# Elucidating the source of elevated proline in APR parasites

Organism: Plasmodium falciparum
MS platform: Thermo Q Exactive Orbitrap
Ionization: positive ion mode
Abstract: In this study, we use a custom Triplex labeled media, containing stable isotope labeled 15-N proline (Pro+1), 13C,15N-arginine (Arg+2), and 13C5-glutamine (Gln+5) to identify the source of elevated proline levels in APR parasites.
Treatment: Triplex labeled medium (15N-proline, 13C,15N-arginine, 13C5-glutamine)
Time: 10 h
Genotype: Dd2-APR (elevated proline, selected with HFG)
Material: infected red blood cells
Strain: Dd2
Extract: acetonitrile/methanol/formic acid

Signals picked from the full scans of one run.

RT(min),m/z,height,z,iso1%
7.46,426.830,2.9e5,-,-
7.46,352.877,1.9e5,-,-
7.46,216.985,1.6e5,-,-
7.46,546.790,1.7e5,-,-
7.46,284.889,1.1e6,-,-
7.46,404.848,5.6e5,-,-
7.47,502.826,5.7e5,-,-
7.47,371.037,3.5e5,1,13
7.47,622.784,3.3e5,-,-
7.47,524.808,2.2e5,-,-
7.47,124.938,6.4e5,-,-
7.47,137.046,6.4e5,1,6
7.47,150.113,4.8e5,1,8
7.47,244.897,4.8e5,-,-
7.47,217.155,4.6e5,1,8
7.47,106.086,3.8e5,-,-
7.47,349.055,3.7e5,-,-
7.47,189.124,2.9e5,1,12
7.48,638.758,1.6e5,-,-
7.48,398.840,7.2e5,-,-
7.48,518.800,3.2e5,-,-
7.48,420.822,2.8e5,-,-
7.48,322.845,2.5e5,-,-
7.48,158.964,2.4e5,-,-
7.49,278.881,1.1e6,-,-
7.49,300.863,5.5e5,-,-
7.49,260.871,3.3e5,-,-
7.49,242.926,2.9e5,-,-
7.49,534.773,1.9e5,-,-
7.49,414.814,4.6e5,-,-
7.49,248.892,3.4e5,-,-
7.49,182.902,2.4e5,-,-
7.49,436.796,1.9e5,-,-
7.50,316.837,5.5e5,-,-
7.50,77.038,2.9e5,-,-
7.50,338.819,2.5e5,-,-
7.50,452.770,1.8e5,-,-
7.50,422.780,1.7e5,-,-
7.50,332.853,1.7e5,-,-
7.50,294.855,1.0e6,-,-
7.50,264.866,5.6e5,-,-
7.50,590.359,3.8e5,1,32
7.50,430.788,3.7e5,-,-
7.50,276.845,3.1e5,-,-
7.50,106.951,2.2e5,-,-
7.50,546.333,1.9e5,1,26
7.50,741.531,1.7e5,-,-
7.51,198.876,1.2e6,-,-
7.51,258.900,9.2e5,-,-
7.51,183.996,8.0e5,-,-
7.51,179.983,7.7e5,-,-
7.51,348.827,3.8e5,-,-
7.51,354.793,3.4e5,-,-
7.51,432.788,2.6e5,-,-
7.51,468.745,2.5e5,-,-
7.51,387.011,2.5e5,-,-
7.51,334.809,1.9e5,-,-
7.51,332.811,7.7e5,-,-
7.51,370.767,5.0e5,-,-
7.51,446.762,2.9e5,-,-
7.51,438.755,2.5e5,-,-
7.51,416.773,2.2e5,-,-
7.51,302.822,2.0e5,-,-
7.51,277.105,1.6e5,-,-
7.52,386.783,2.8e5,-,-
7.52,456.727,2.2e5,-,-
7.52,522.716,1.9e5,-,-
7.52,342.861,1.6e5,-,-
7.52,372.765,1.5e5,-,-
7.53,426.823,2.7e5,-,-
7.53,486.718,2.3e5,-,-
7.53,292.819,2.3e5,-,-
7.53,429.241,1.7e5,-,-
7.53,448.763,6.7e5,-,-
7.53,526.758,6.7e5,-,-
7.53,418.731,6.3e5,-,-
7.53,402.757,4.9e5,-,-
7.53,454.729,4.8e5,-,-
7.53,216.848,3.7e5,-,-
7.53,366.799,3.6e5,-,-
7.53,444.795,3.4e5,-,-
7.53,538.690,3.2e5,-,-
7.53,510.784,2.8e5,-,-
7.53,532.317,2.2e5,-,-
7.53,404.755,2.2e5,-,-
7.53,622.652,2.1e5,-,-
7.53,610.720,2.0e5,-,-
7.54,348.785,8.0e5,-,-
7.54,386.741,7.8e5,-,-
7.54,382.773,7.0e5,-,-
7.54,298.812,6.7e5,-,-
7.54,470.703,5.2e5,-,-
7.54,334.769,3.5e5,-,-
7.54,318.796,3.4e5,-,-
7.54,616.686,3.2e5,-,-
7.54,388.739,2.8e5,-,-
7.54,282.838,2.7e5,-,-
7.54,250.808,2.5e5,-,-
7.54,450.761,2.4e5,-,-
7.54,472.701,2.3e5,-,-
7.54,638.626,1.9e5,-,-
7.54,120.066,1.6e5,-,-
7.54,618.684,1.6e5,-,-
7.54,534.722,1.6e5,-,-
7.54,358.835,6.1e5,-,-
7.54,548.698,4.2e5,-,-
7.54,112.896,3.3e5,-,-
7.54,466.735,3.1e5,-,-
7.54,632.660,3.0e5,-,-
7.54,528.756,2.9e5,-,-
7.54,210.883,2.8e5,-,-
7.54,420.729,2.3e5,-,-
7.54,126.921,1.6e5,-,-
7.54,626.693,1.6e5,-,-
7.55,458.771,1.0e6,1,8
7.55,542.732,9.3e5,1,7
7.55,442.797,7.8e5,-,-
7.55,464.737,6.1e5,-,-
7.55,374.809,5.3e5,-,-
7.55,252.046,3.6e5,-,-
7.55,554.664,3.4e5,-,-
7.55,532.724,3.3e5,-,-
7.55,294.844,3.0e5,-,-
7.55,77.038,2.8e5,-,-
7.55,550.697,2.2e5,-,-
7.55,634.658,1.9e5,-,-
7.55,376.807,1.8e5,-,-
7.55,432.747,2.1e5,-,-
7.55,484.718,2.0e5,-,-
7.55,360.833,1.8e5,-,-
7.55,310.829,9.2e5,-,-
7.55,350.783,2.6e5,-,-
7.56,560.312,6.9e5,-,-
7.56,120.066,3.3e5,-,-
7.56,312.827,2.1e5,-,-
7.56,372.117,1.9e5,-,-
7.56,334.161,1.9e5,-,-
7.57,118.065,9.8e5,-,-
7.57,350.907,6.2e5,-,-
7.57,345.890,5.8e5,1,8
7.57,334.933,4.2e5,-,-
7.57,329.916,4.2e5,-,-
7.57,552.263,2.9e5,1,29
7.57,397.861,2.5e5,-,-
7.57,180.004,1.8e5,-,-
7.57,352.905,1.7e5,-,-
7.57,268.943,3.4e5,-,-
7.57,230.988,3.0e5,-,-
7.57,402.878,2.6e5,-,-
7.57,435.818,1.6e5,-,-
7.57,644.274,1.6e5,1,36
7.58,88.058,3.7e5,-,-
7.58,102.055,6.4e5,-,-
7.58,250.971,6.2e5,-,-
7.58,207.999,5.1e5,-,-
7.58,152.074,1.8e5,-,-
7.59,106.069,6.1e5,-,-
7.59,213.015,6.0e5,-,-
7.59,245.955,5.8e5,-,-
7.59,84.044,4.4e5,-,-
7.59,381.888,1.6e5,-,-
7.59,518.302,1.1e6,1,31
7.59,602.263,2.0e5,1,32
7.60,480.346,3.0e5,1,42
7.61,104.107,6.6e5,1,6
7.61,77.038,2.8e5,-,-
7.61,476.251,2.1e5,1,28
7.61,132.102,5.7e5,-,-
7.61,106.050,3.7e5,-,-
7.61,558.297,2.8e5,-,-
7.63,524.372,9.8e5,1,32
7.63,646.290,4.1e5,-,-
7.63,150.064,2.8e5,-,-
7.63,165.988,2.3e5,-,-
7.63,106.050,5.9e5,-,-
7.63,150.119,1.9e5,-,-
7.64,301.095,3.5e5,-,-
7.64,546.354,1.6e5,1,33
7.65,77.038,3.0e5,-,-
7.65,538.247,2.8e5,-,-
7.65,534.297,2.3e5,1,30
7.66,142.948,5.8e5,-,-
7.66,164.128,3.6e5,-,-
7.66,74.060,2.0e5,-,-
7.66,504.286,7.2e5,1,25
7.66,561.316,2.2e5,-,-
7.67,255.098,9.4e5,-,-
7.68,522.357,2.5e5,-,-
7.69,466.330,3.3e5,1,27
7.69,150.093,2.2e5,-,-
7.69,142.948,7.4e5,-,-
7.70,74.096,3.2e5,1,6
7.71,122.925,9.2e5,-,-
7.71,414.814,3.1e5,-,-
7.72,184.091,4.4e5,-,-
7.72,175.108,3.5e5,1,9
7.73,246.170,2.5e5,1,15
7.73,130.159,1.8e5,-,-
7.73,497.344,1.9e5,-,-
7.74,146.981,3.1e5,-,-
7.74,110.020,1.9e5,-,-
7.75,142.948,1.0e6,-,-
7.75,496.341,8.3e5,-,-
7.75,510.393,4.1e5,-,-
7.75,166.108,3.2e5,-,-
7.75,294.038,2.7e5,1,13
7.75,534.297,2.4e5,1,28
7.75,300.863,2.1e5,-,-
7.76,77.038,3.3e5,-,-
7.76,86.909,1.9e5,-,-
7.77,278.881,4.7e5,-,-
7.77,84.911,3.8e5,-,-
7.77,398.840,3.7e5,-,-
7.77,266.152,2.3e5,-,-
7.78,90.055,8.4e5,-,-
7.78,144.982,6.6e5,-,-
7.78,159.969,4.9e5,-,-
7.78,110.020,2.3e5,-,-
7.78,201.087,1.5e5,-,-
7.79,262.907,4.4e5,-,-
7.80,164.930,6.8e5,-,-
7.80,382.866,2.3e5,-,-
7.80,508.377,3.1e5,-,-
7.80,107.070,1.8e5,-,-
7.81,124.040,2.7e5,-,-
7.82,233.036,6.6e5,-,-
7.82,120.102,3.5e5,-,-
7.83,370.053,4.5e5,-,-
7.83,277.016,3.0e5,-,-
7.83,195.080,3.0e5,-,-
7.83,496.377,2.3e5,-,-
7.83,283.144,1.9e5,-,-
7.83,170.097,1.6e5,-,-
7.83,386.027,1.5e5,-,-
7.83,159.969,6.5e5,-,-
7.83,138.996,4.8e5,-,-
7.83,352.055,3.8e5,1,27
7.83,113.964,3.6e5,-,-
7.83,139.988,3.1e5,-,-
7.83,110.020,2.5e5,-,-
7.83,234.957,2.2e5,-,-
7.83,368.029,1.9e5,-,-
7.83,261.199,1.9e5,-,-
7.83,374.038,1.8e5,-,-
7.83,193.930,1.7e5,-,-
7.83,305.900,1.6e5,-,-
7.84,98.512,2.5e5,-,-
7.84,287.889,2.0e5,-,-
7.84,154.990,1.9e5,-,-
7.84,335.090,7.9e5,-,-
7.84,327.130,5.0e5,-,-
7.84,323.010,3.7e5,-,-
7.84,403.029,2.0e5,-,-
7.84,249.141,2.0e5,-,-
7.84,371.169,1.9e5,-,-
7.85,239.200,8.1e5,-,-
7.85,351.065,3.8e5,-,-
7.85,88.076,3.1e5,-,-
7.85,315.018,3.0e5,-,-
7.85,233.060,2.2e5,-,-
7.85,590.155,1.9e5,-,-
7.85,419.003,1.6e5,-,-
7.85,568.173,6.7e5,1,27
7.85,281.056,2.8e5,-,-
7.85,573.190,2.5e5,-,-
7.85,247.140,1.8e5,-,-
7.86,179.049,1.0e6,-,-
7.86,482.361,7.7e5,-,-
7.86,210.059,2.1e5,-,-
7.86,136.062,2.0e5,-,-
7.87,537.144,5.8e5,-,-
7.87,543.151,2.7e5,-,-
7.87,551.208,5.9e5,-,-
7.87,483.365,2.5e5,-,-
7.87,240.910,6.7e5,-,-
7.87,502.186,6.6e5,-,-
7.87,547.194,3.8e5,-,-
7.87,155.043,2.9e5,-,-
7.87,533.126,2.7e5,-,-
7.87,636.336,2.5e5,-,-
7.88,753.260,1.0e6,1,24
7.88,99.091,7.8e5,-,-
7.88,586.170,3.5e5,-,-
7.88,371.160,4.1e5,1,20
7.88,252.108,1.9e5,-,-
7.89,715.305,8.9e5,1,28
7.89,240.913,7.9e5,-,-
7.89,302.115,6.5e5,-,-
7.89,152.037,4.0e5,-,-
7.89,277.012,3.7e5,-,-
7.89,81.919,3.6e5,-,-
7.89,531.125,3.1e5,-,-
7.89,612.256,1.1e6,1,27
7.89,237.322,8.1e5,-,-
7.89,759.268,6.8e5,-,-
7.89,131.118,4.1e5,-,-
7.89,293.025,4.0e5,-,-
7.89,119.299,3.6e5,-,-
7.89,283.143,3.2e5,-,-
7.89,125.986,2.6e5,-,-
7.89,212.074,2.6e5,-,-
7.89,301.042,2.5e5,-,-
7.89,755.258,2.4e5,-,-
7.89,295.026,1.9e5,-,-
7.90,87.055,5.5e5,-,-
7.90,518.162,4.5e5,-,-
7.90,262.086,3.6e5,-,-
7.90,300.048,2.9e5,-,-
7.90,157.134,2.5e5,-,-
7.90,519.157,2.4e5,-,-
7.90,134.045,5.5e5,-,-
7.90,83.060,3.8e5,-,-
7.90,116.034,3.5e5,-,-
7.90,277.113,3.4e5,-,-
7.90,522.173,3.3e5,-,-
7.90,134.118,2.5e5,-,-
7.90,124.795,1.6e5,-,-
7.91,374.156,9.5e5,-,-
7.91,237.320,6.4e5,-,-
7.91,280.063,5.6e5,-,-
7.91,344.186,3.6e5,-,-
7.91,177.087,2.6e5,-,-
7.91,279.099,2.5e5,-,-
7.91,760.270,2.4e5,-,-
7.91,284.164,2.0e5,-,-
7.91,242.114,1.6e5,-,-
7.91,84.081,8.7e5,-,-
7.91,76.039,2.3e5,-,-
7.92,114.092,2.0e5,-,-
7.92,477.482,1.7e5,-,-
7.92,385.399,4.9e5,-,-
7.92,261.200,3.5e5,-,-
7.92,146.081,2.4e5,-,-
7.93,277.078,4.1e5,-,-
7.93,261.103,3.0e5,-,-
7.93,107.090,1.8e5,-,-
7.93,285.066,1.7e5,-,-
7.93,239.065,9.9e5,-,-
7.93,276.940,3.2e5,-,-
7.93,88.039,2.8e5,-,-
7.93,260.976,2.7e5,-,-
7.93,559.125,2.4e5,-,-
7.94,543.152,3.6e5,-,-
7.94,239.070,9.8e5,-,-
7.94,284.074,3.1e5,-,-
7.94,277.016,3.0e5,-,-
7.94,174.050,1.9e5,-,-
7.95,403.030,3.6e5,-,-
7.95,382.380,2.6e5,-,-
7.95,419.003,2.2e5,-,-
7.95,277.185,3.2e5,-,-
7.95,88.076,3.1e5,-,-
7.96,343.162,3.3e5,-,-
7.96,277.012,2.6e5,-,-
7.96,262.086,2.0e5,-,-
7.96,239.008,8.1e5,-,-
7.96,77.038,3.7e5,-,-
7.96,277.115,2.2e5,-,-
7.96,261.046,1.8e5,-,-
7.97,239.206,5.9e5,-,-
7.97,468.346,2.5e5,-,-
7.97,134.064,2.3e5,-,-
7.98,200.128,2.2e5,-,-
7.98,540.235,1.7e5,-,-
7.98,232.155,5.0e5,1,14
7.98,239.006,4.4e5,-,-
7.98,261.197,1.8e5,-,-
7.99,253.080,5.4e5,-,-
7.99,84.081,3.7e5,-,-
7.99,88.076,3.3e5,-,-
7.99,390.192,1.2e6,1,11
7.99,106.086,8.3e5,-,-
7.99,385.176,6.8e5,1,14
7.99,302.135,4.5e5,1,21
7.99,268.070,4.3e5,-,-
7.99,195.158,2.2e5,-,-
7.99,275.062,1.7e5,-,-
8.00,230.114,6.8e5,-,-
8.00,252.096,2.4e5,-,-
8.00,88.058,8.4e5,-,-
8.00,151.090,4.1e5,-,-
8.00,101.071,3.6e5,-,-
8.01,158.030,1.7e5,-,-
8.01,84.044,6.0e5,-,-
8.01,134.064,5.7e5,-,-
8.01,485.208,1.7e5,-,-
8.01,176.094,1.7e5,-,-
8.02,88.058,8.3e5,-,-
8.02,105.085,6.1e5,-,-
8.02,505.195,3.2e5,-,-
8.02,355.174,2.5e5,-,-
8.02,212.031,2.3e5,-,-
8.02,116.084,1.9e5,-,-
8.02,196.057,8.5e5,-,-
8.02,156.065,7.1e5,-,-
8.03,356.170,6.5e5,1,20
8.03,119.074,4.8e5,-,-
8.03,191.041,4.7e5,-,-
8.03,151.048,3.7e5,-,-
8.03,355.166,2.6e5,-,-
